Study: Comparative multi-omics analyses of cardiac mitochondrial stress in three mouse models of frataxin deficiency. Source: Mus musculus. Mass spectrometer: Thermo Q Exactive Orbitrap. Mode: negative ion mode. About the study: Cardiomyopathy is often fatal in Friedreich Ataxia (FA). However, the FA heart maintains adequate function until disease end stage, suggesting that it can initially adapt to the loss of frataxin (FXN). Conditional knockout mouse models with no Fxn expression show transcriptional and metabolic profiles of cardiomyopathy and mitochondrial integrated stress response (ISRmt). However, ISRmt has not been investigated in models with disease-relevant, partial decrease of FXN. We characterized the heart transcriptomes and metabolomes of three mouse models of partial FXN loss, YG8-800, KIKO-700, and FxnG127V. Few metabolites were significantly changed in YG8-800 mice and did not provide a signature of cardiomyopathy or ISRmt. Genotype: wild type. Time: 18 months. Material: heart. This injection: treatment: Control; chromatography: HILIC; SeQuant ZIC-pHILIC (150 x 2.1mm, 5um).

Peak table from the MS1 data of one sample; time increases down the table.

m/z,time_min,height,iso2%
141.012,17.99,3.0e4,-
119.031,17.99,3.0e4,-
150.001,18.01,3.2e4,-
138.031,18.03,8.0e4,-
91.030,18.03,7.3e4,-
365.032,18.03,2.7e4,-
283.029,18.05,6.1e4,-
133.014,18.08,2.3e5,-
103.999,18.08,4.7e4,-
236.992,18.10,2.6e4,-
103.004,18.12,1.5e5,-
89.996,18.12,7.3e4,-
139.004,18.15,2.4e4,-
92.011,18.17,3.0e5,-
174.992,18.17,3.3e4,-
156.921,18.19,2.2e4,-
154.975,18.21,7.0e4,-
124.004,18.24,3.6e4,-
181.009,18.26,1.4e5,-
90.020,18.26,9.4e4,-
153.991,18.26,2.3e4,-
138.910,18.26,2.1e4,-
73.017,18.28,6.4e4,-
196.895,18.35,2.2e4,-
201.906,18.37,6.9e4,-
208.985,18.37,2.2e4,-
159.015,18.37,2.1e4,-
161.914,18.40,4.4e4,-
78.959,18.44,3.8e4,-
186.958,18.44,3.0e4,-
159.965,18.44,3.0e4,-
194.946,18.49,3.3e4,-
176.936,18.49,2.4e4,-
181.947,18.51,1.6e5,-
100.986,18.51,7.0e4,-
426.022,18.51,4.7e4,-
242.985,18.51,3.0e4,-
263.950,18.51,2.7e4,-
172.970,18.53,5.8e4,-
139.004,18.53,3.1e4,-
227.202,18.53,2.9e4,-
283.264,18.56,4.1e4,-
182.989,18.56,3.6e4,-
216.928,18.56,3.5e4,-
292.958,18.56,2.8e4,-
118.952,18.56,2.4e4,-
135.945,18.56,2.3e4,-
137.004,18.58,1.5e5,-
143.991,18.58,1.1e5,-
101.981,18.58,9.7e4,-
270.102,18.58,9.4e4,-
116.934,18.58,8.3e4,-
250.948,18.58,8.3e4,-
191.020,18.58,8.1e4,-
263.035,18.58,6.9e4,-
204.971,18.58,5.8e4,-
346.056,18.58,5.8e4,-
328.925,18.58,5.6e4,-
119.947,18.58,5.3e4,-
199.170,18.58,4.7e4,-
173.009,18.58,4.5e4,-
176.984,18.58,4.2e4,-
183.984,18.58,4.1e4,-
200.955,18.58,3.4e4,-
395.090,18.58,3.1e4,-
129.092,18.58,2.6e4,-
429.051,18.58,2.6e4,-
335.925,18.58,2.1e4,-
166.054,18.60,4.2e4,-
145.014,18.60,2.8e4,-
393.093,18.60,2.8e4,-
122.072,18.65,2.3e4,-
135.031,18.69,3.0e5,-
114.936,18.69,2.7e5,-
232.975,18.69,2.3e5,-
217.003,18.69,2.0e5,-
249.978,18.69,1.8e5,-
124.004,18.69,1.6e5,-
214.073,18.69,7.2e4,-
142.041,18.69,6.7e4,-
291.989,18.69,6.6e4,-
77.014,18.69,6.3e4,-
238.058,18.69,5.9e4,-
173.083,18.69,5.8e4,-
172.052,18.69,5.8e4,-
125.072,18.69,5.6e4,-
204.026,18.69,5.5e4,-
147.056,18.69,5.3e4,-
194.068,18.69,5.2e4,-
185.047,18.69,4.9e4,-
152.083,18.69,4.9e4,-
222.063,18.69,4.3e4,-
186.078,18.69,4.3e4,-
96.057,18.69,4.3e4,-
188.046,18.69,4.2e4,-
130.931,18.69,4.2e4,-
167.065,18.69,4.2e4,-
230.068,18.69,4.2e4,-
76.004,18.69,4.0e4,-
215.057,18.69,4.0e4,-
264.074,18.69,3.7e4,-
98.001,18.71,4.0e4,-
124.004,18.74,1.4e5,-
83.028,18.76,4.8e4,-
214.083,18.76,4.1e4,-
213.063,18.76,4.1e4,-
110.012,18.76,4.0e4,-
216.062,18.76,3.4e4,-
188.020,18.78,6.6e4,-
159.010,18.78,3.7e4,-
172.025,18.80,2.2e5,-
146.009,18.80,1.2e5,-
158.009,18.80,1.1e5,-
77.014,18.80,5.8e4,-
216.089,18.80,5.0e4,-
231.978,18.80,4.9e4,-
164.020,18.80,4.3e4,-
161.083,18.80,4.1e4,-
192.053,18.80,4.1e4,-
93.046,18.80,3.5e4,-
202.036,18.80,3.4e4,-
128.055,18.80,3.3e4,-
164.058,18.80,3.1e4,-
234.976,18.82,2.2e5,-
236.971,18.82,9.4e4,-
211.084,18.82,6.4e4,-
164.083,18.82,5.9e4,-
157.971,18.82,5.6e4,-
160.062,18.82,5.4e4,-
200.058,18.82,5.0e4,-
245.053,18.82,4.5e4,-
218.042,18.82,3.8e4,-
142.999,18.82,3.5e4,-
101.983,18.84,7.7e4,-
139.026,18.84,4.7e4,-
203.031,18.86,6.2e4,-
104.007,18.86,5.4e4,-
100.988,18.88,1.1e5,-
98.001,18.88,6.9e4,-
113.996,18.88,6.0e4,-
163.015,18.88,4.8e4,-
231.037,18.88,4.4e4,-
258.073,18.88,4.3e4,-
257.053,18.88,4.2e4,-
100.015,18.88,4.2e4,-
252.074,18.88,4.2e4,-
258.037,18.88,3.9e4,-
238.047,18.88,3.6e4,-
150.017,18.95,5.9e4,-
176.020,18.95,5.9e4,-
134.009,18.95,3.9e4,-
111.947,18.95,3.5e4,-
156.030,18.97,2.5e5,-
127.999,18.97,2.3e5,-
115.999,18.97,1.8e5,-
143.010,18.97,1.8e5,-
148.025,18.97,1.7e5,-
86.000,18.97,7.4e4,-
130.999,18.97,7.1e4,-
128.994,18.97,3.6e4,-
118.999,18.99,2.0e5,-
229.046,18.99,5.7e4,-
215.031,18.99,5.4e4,-
99.021,18.99,4.2e4,-
100.988,19.05,8.5e4,-
169.025,19.07,2.8e5,-
103.015,19.07,2.6e5,-
160.025,19.07,2.1e5,-
155.010,19.07,1.8e5,-
187.036,19.07,1.5e5,-
147.041,19.07,1.0e5,-
139.999,19.07,9.4e4,-
242.042,19.07,9.0e4,-
185.020,19.07,8.7e4,-
256.058,19.07,8.6e4,-
233.041,19.07,5.2e4,-
167.010,19.07,4.5e4,-
83.001,19.10,2.9e5,-
112.015,19.10,2.9e5,-
159.041,19.10,2.9e5,-
90.010,19.10,2.4e5,-
122.000,19.10,2.3e5,-
173.057,19.10,1.9e5,-
107.013,19.10,1.6e5,-
226.047,19.10,1.3e5,-
136.999,19.10,1.3e5,-
211.047,19.10,1.2e5,-
133.025,19.10,1.0e5,-
241.058,19.10,1.0e5,-
110.000,19.10,1.0e5,-
112.988,19.10,9.1e4,-
131.010,19.10,9.0e4,-
217.046,19.10,9.0e4,-
208.036,19.10,8.1e4,-
82.017,19.10,7.8e4,-
213.052,19.10,7.7e4,-
182.021,19.10,7.0e4,-
189.052,19.10,7.0e4,-
168.030,19.10,6.4e4,-
79.018,19.10,6.0e4,-
